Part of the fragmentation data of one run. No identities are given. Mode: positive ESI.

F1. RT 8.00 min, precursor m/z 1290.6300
**>33%** 653.505 972.632 1117.536 654.363 407.316 898.817 659.358 1002.751 637.360
**8-33%** 996.523 1037.769 545.188 1272.344 979.587 345.298 1258.855 486.503 1235.033 741.363 1247.572 673.554 1132.930 303.834 1076.857 958.664 1228.868 804.599 669.204 1083.666 1273.052 369.021 780.492 1285.602 1056.834 971.580
**<8%** 1042.614

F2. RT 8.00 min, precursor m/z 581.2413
**>33%** 525.304 526.089

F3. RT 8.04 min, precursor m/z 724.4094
**>33%** 706.568 707.632 689.660 663.506 705.716
**8-33%** 665.500 594.471 664.607 603.086 421.676 647.461 666.452 716.086 544.491 479.402 634.582 637.599 638.408 451.427 576.406 522.546 688.783 692.656 662.321 391.183 580.163 465.428 621.323 648.416 518.267 480.430 437.330 536.394 551.478 381.314 277.190

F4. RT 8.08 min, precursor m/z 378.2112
**>33%** 360.336 361.255 99.059 97.128 157.030 248.023 113.090 123.094 359.413
**8-33%** 111.143 318.236 195.225 302.346 159.146 137.182 320.366 95.085 343.249 171.137 85.085 131.137 293.250 279.315 264.171 125.139 142.066 333.370 165.214 135.076 151.175
**<8%** 196.194 173.134 319.223 257.280 265.254 95.938

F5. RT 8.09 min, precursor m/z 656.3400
**>33%** 639.362
**8-33%** 638.614 600.303
**<8%** 597.324 621.388

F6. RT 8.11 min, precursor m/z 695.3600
**>33%** 184.073
**8-33%** 185.076 525.162
**<8%** 123.042 381.740 226.971 267.116 342.695 669.557 383.277 635.719 102.113

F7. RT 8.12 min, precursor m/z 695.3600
**>33%** 677.484 184.128 635.474 678.505 565.434
**8-33%** 607.233 451.439 637.581 676.692 686.972 621.496 307.369 595.480 663.632 619.713 605.472 578.606 620.703 465.230 507.387 659.506 505.368 563.328 636.526 676.007 481.303 509.402 479.468 425.290 523.452 591.428 353.271 181.134 222.997 279.266 537.433

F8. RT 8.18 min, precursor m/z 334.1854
**>33%** 317.148 316.279
**8-33%** 97.113 101.092 169.148 115.091 123.129 157.015 149.055 171.140 113.135 299.204 215.181 99.075 167.147 274.256 111.140 298.214 125.103 257.154 155.170
**<8%** 201.045 141.132 203.118 236.240 83.055 225.282 275.326 95.130 187.117 289.231 127.065 251.152 204.182 288.164 221.748

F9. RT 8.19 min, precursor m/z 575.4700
**>33%** 557.455
**8-33%** 539.456 461.370
**<8%** 556.487 377.363 389.368 521.449 558.090 445.283 449.330 463.363 459.383

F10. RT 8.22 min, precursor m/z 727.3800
**>33%** 669.330 727.383 613.270
**8-33%** 369.182

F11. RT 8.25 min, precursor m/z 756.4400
**>33%** 669.330 613.268
**8-33%** 756.432 369.179
**<8%** 557.203 670.340 184.073

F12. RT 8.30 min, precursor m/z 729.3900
**>33%** 671.443 670.458
**8-33%** 669.536

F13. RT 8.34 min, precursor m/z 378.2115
**>33%** 319.220 360.328
**8-33%** 361.187 99.053 157.116 113.122 115.114 123.092 359.366 111.150 318.154 248.236 195.175 101.077
**<8%** 141.160 320.330 265.189 343.322 159.113 171.171 85.114 251.244 311.294 137.151 151.199 155.134

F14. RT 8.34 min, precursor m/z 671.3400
**>33%** 615.274 370.186 559.211 371.188 614.271 369.181
**8-33%** 558.209 181.026 314.123 313.119 315.126 283.109
**<8%** 182.028 284.113 245.094 557.208

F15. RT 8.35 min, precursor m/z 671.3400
**>33%** 614.349 615.260
**8-33%** 613.534
**<8%** 370.215 558.246 369.167 559.245

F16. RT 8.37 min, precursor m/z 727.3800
**>33%** 669.330 727.383
**8-33%** 613.268 369.182
**<8%** 557.195

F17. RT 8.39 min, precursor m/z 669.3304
**>33%** 369.182 613.268 557.206
**8-33%** 313.119 669.329 181.026 283.109
**<8%** 245.093 501.143

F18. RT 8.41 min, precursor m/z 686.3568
**>33%** 184.073
**8-33%** 133.086 123.041 571.402 255.232 468.139
**<8%** 670.691 569.406 283.258 374.707 431.774 299.135 596.484

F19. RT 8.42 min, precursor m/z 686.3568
**>33%** 669.558
**8-33%** 668.743 651.476 626.458 627.557 667.808 184.113 556.334
**<8%** 650.336 431.155 598.456 468.307 309.252 355.155 571.433 441.386 609.691 674.246 633.494 473.351 628.716 430.268 512.591 326.276

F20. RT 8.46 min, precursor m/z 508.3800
**>33%** 104.061 508.384 490.384
**8-33%** 489.417 491.300 449.284
**<8%** 184.150 448.300 431.263 472.467

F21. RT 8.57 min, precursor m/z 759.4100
**>33%** 401.208 701.357
**8-33%** 184.073 245.093
**<8%** 241.061 371.199

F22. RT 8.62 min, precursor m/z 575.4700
**>33%** 557.491
**8-33%** 575.464 539.515 377.344 389.379
**<8%** 556.586 463.405 521.484

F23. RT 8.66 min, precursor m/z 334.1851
**>33%** 317.218 316.178 171.143
**8-33%** 101.039 113.131 169.115 115.048 299.133 109.028 157.104 97.117 149.158 99.016 111.058 274.287 215.123 204.250 155.134 167.160
**<8%** 271.143 214.227 187.127 141.079 276.264 257.151 131.060 153.148 288.278 125.089 245.144 315.263 246.175 290.242 225.175 95.036 229.201

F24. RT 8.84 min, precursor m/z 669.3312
**>33%** 369.182 613.269 557.206 669.330
**8-33%** 313.120 181.026 283.109
**<8%** 245.094

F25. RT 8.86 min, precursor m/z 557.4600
**>33%** 557.455
**8-33%** 313.120
**<8%** 539.445 521.435 283.109 501.143 279.231 415.356 245.093 487.377 265.216 227.046 459.347 317.247 189.031 473.362

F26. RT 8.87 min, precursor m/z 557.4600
**>33%** 539.543 313.169 521.526
**8-33%** 501.231 549.006 540.461 538.710
**<8%** 427.367 415.415 503.596 283.319 423.378 279.270 497.409 441.453 369.357 487.494 387.420

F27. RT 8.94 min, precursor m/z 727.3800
**>33%** 709.454 669.458 667.463 597.485 639.496 467.242 481.395
**8-33%** 710.552 629.337 497.371 409.255 325.130 668.522 441.202 666.548 581.370 569.301 651.505 439.345 495.349 653.485 395.269 483.240 367.161 537.453 539.413 638.645 423.364 692.459 553.393 357.205 351.203 555.421 411.264 311.225 267.220

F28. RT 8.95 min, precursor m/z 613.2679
**>33%** 313.120 557.206 613.268
**8-33%** 369.182 283.109 501.143 245.094
**<8%** 181.026 227.047 189.031

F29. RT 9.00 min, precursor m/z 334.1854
**>33%** 317.245 316.216 101.078
**8-33%** 113.153 97.089 157.127 171.122 99.079 274.262 115.129 149.149 109.069 299.230 167.057 131.010 169.168 155.135 257.234 127.096 123.110 204.208
**<8%** 85.102 165.133 290.223 271.126 141.093 215.091 276.141 222.150 181.207 262.249 137.151 272.224 275.264 251.281 243.089

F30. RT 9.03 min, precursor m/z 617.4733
**>33%** 337.309 339.296
**8-33%** 599.539
**<8%** 335.263 557.503 600.526

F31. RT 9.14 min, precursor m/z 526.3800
**>33%** 184.073 104.107 185.077
**8-33%** 526.377 186.078 105.110 508.366
**<8%** 507.364

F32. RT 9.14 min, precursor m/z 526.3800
**>33%** 507.487
**8-33%** 508.401 184.101
**<8%** 185.087

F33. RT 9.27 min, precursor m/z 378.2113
**>33%** 360.302 361.224 99.032 157.094 115.138 97.079
**8-33%** 359.381 113.074 343.256 248.152 111.083 141.108 318.249 319.225 131.021 101.103 342.345 142.129 137.146 95.072 205.072 289.344 155.047 333.333 195.189
**<8%** 332.194 341.343 153.132 303.255 139.120 249.217 287.191 220.213 138.174 191.108 173.198

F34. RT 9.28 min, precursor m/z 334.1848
**>33%** 317.212 316.172
**8-33%** 169.071 97.130 215.134 99.046 149.053 171.122 156.973 115.100 111.114 113.143 167.145 109.130 274.185 270.994 299.154 123.122 204.176 151.050
**<8%** 288.160 125.102 275.088 289.349 199.167 227.248 143.013 155.159 127.122 292.229 141.123 164.216 246.185 277.160 163.130 273.166

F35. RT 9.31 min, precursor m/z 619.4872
**>33%** 339.280
**<8%** 337.336

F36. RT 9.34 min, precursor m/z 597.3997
**>33%** 219.179
**8-33%** 580.511 579.615
**<8%** 524.207

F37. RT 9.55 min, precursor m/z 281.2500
**>33%** 263.236
**8-33%** 245.218 235.164 193.159 221.183 155.141
**<8%** 179.145 197.182 111.098 165.217 123.157 153.116 211.187

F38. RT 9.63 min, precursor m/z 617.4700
**>33%** 337.213 339.262 599.481
**8-33%** 504.330 557.267 598.594 335.191 600.402
**<8%** 487.339 559.308 573.162

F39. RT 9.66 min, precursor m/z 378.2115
**>33%** 360.276 361.120 99.060 115.080 157.121 248.116
**8-33%** 123.155 113.086 359.323 141.123 111.128 101.072 137.183 320.284 191.168 142.075 343.236 231.174 109.072 315.230 290.282 342.420 139.074 195.177 289.359 334.268 318.225 131.154 171.139
**<8%** 159.199 287.343 243.119 311.071 235.207 301.115 106.991

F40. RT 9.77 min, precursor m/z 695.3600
**>33%** 677.324 565.335 635.474 637.437
**8-33%** 619.574 607.458 678.458 351.241 523.316 365.305 451.295 649.476 465.369 591.406 634.782 621.403 651.250 509.353 659.580 467.332 636.480 295.166 449.177 479.448 423.292 597.468 414.388 381.266 413.346 581.345 405.358 563.456 393.256 435.282 391.309 477.342

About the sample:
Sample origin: Homo sapiens
Mass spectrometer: LTQ Velos ETD
Sample: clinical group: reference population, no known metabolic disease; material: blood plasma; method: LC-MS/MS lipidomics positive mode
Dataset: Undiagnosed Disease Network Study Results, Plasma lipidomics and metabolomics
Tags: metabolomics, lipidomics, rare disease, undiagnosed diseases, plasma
